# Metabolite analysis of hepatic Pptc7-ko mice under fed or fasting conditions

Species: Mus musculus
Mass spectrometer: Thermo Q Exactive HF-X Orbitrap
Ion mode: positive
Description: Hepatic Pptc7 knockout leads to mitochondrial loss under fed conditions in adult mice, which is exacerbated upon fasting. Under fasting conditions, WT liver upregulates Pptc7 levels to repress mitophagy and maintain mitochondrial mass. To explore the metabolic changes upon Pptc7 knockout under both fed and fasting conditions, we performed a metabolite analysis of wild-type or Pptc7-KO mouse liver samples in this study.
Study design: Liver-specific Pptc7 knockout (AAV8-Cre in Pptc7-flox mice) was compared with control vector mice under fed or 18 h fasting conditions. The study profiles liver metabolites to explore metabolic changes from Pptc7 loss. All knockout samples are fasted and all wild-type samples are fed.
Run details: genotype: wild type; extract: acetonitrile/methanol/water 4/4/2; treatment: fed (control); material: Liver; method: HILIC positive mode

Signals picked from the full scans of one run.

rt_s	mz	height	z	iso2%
2	118.086	1.7e6	-	-
2	123.055	1.0e6	-	-
2	132.102	3.7e5	-	-
2	160.097	3.7e5	-	-
2	166.097	5.4e5	-	-
2	143.081	3.3e5	-	-
3	136.940	9.4e5	-	-
3	125.071	6.2e5	-	-
3	158.096	3.4e5	-	-
7	164.967	3.7e5	-	-
7	190.020	2.9e5	-	-
9	128.107	5.4e5	-	-
10	687.442	4.7e5	-	-
13	147.076	3.4e5	-	-
14	233.971	3.6e5	-	-
18	165.113	4.7e5	-	-
21	148.993	2.7e6	-	-
21	123.941	2.3e6	-	-
21	146.019	2.1e6	-	-
21	139.915	2.1e6	-	-
21	122.097	5.7e5	-	-
21	142.123	5.3e5	-	-
21	141.913	3.3e5	-	-
23	701.409	1.4e6	-	-
25	475.297	2.5e6	-	-
25	694.495	8.9e5	1	-
26	450.288	6.3e5	-	-
27	144.982	3.2e6	-	-
27	934.639	2.7e6	1	-
27	682.539	2.3e6	-	-
27	708.511	1.8e6	-	-
27	872.769	1.5e6	1	-
27	138.128	1.4e6	-	-
27	920.769	1.2e6	1	-
27	721.506	1.2e6	-	-
27	313.273	9.1e5	-	-
27	607.391	8.8e5	1	-
27	896.769	8.0e5	-	-
27	285.221	6.7e5	-	-
27	870.754	6.6e5	-	-
27	898.784	6.2e5	-	-
27	299.201	4.8e5	-	-
28	654.332	2.8e6	-	-
28	452.394	4.9e5	-	-
28	445.202	3.0e6	-	-
28	156.138	3.0e6	-	-
28	312.326	3.0e6	-	-
28	336.311	2.9e6	-	-
28	266.086	1.4e6	-	-
29	390.275	2.4e6	-	-
29	702.421	1.9e6	-	-
29	156.102	2.6e6	-	-
29	361.235	2.1e6	-	-
29	441.354	1.9e6	-	-
29	480.244	1.8e6	-	-
29	96.156	1.6e6	-	-
29	347.315	1.5e6	-	-
30	116.071	3.2e6	-	-
30	502.316	3.1e6	-	-
30	299.034	2.9e6	-	-
30	393.790	2.8e6	-	-
30	706.452	2.6e6	-	-
30	630.617	1.4e6	-	-
30	391.341	2.8e6	-	-
30	374.303	2.4e6	-	-
31	461.349	2.9e6	-	-
31	319.299	2.0e6	-	-
31	299.277	2.0e6	-	-
31	267.243	1.1e6	-	-
31	147.065	3.4e6	-	-
31	129.055	3.3e6	-	-
31	417.290	3.1e6	-	-
31	104.062	2.9e6	-	-
31	573.379	2.7e6	-	-
31	117.070	2.2e6	-	-
31	83.050	2.0e6	-	-
31	85.029	1.8e6	-	-
31	296.258	1.6e6	-	-
31	144.081	1.5e6	-	-
31	98.752	1.4e6	-	-
31	98.754	1.2e6	-	-
31	74.097	8.5e5	-	-
32	396.331	3.2e6	-	-
32	414.657	2.8e6	-	-
32	528.270	2.7e6	-	-
32	962.502	2.3e6	-	-
32	106.065	2.3e6	-	-
32	282.279	2.2e6	-	-
32	550.266	2.0e6	-	-
32	503.193	1.9e6	-	-
32	390.298	1.8e6	-	-
32	435.332	1.2e6	-	-
32	203.106	8.6e5	-	-
32	372.347	2.9e6	-	-
32	190.089	1.6e6	-	-
32	242.211	1.5e6	-	-
32	279.123	1.4e6	-	-
32	115.054	1.2e6	-	-
32	364.285	9.4e5	-	-
33	366.300	3.3e6	-	-
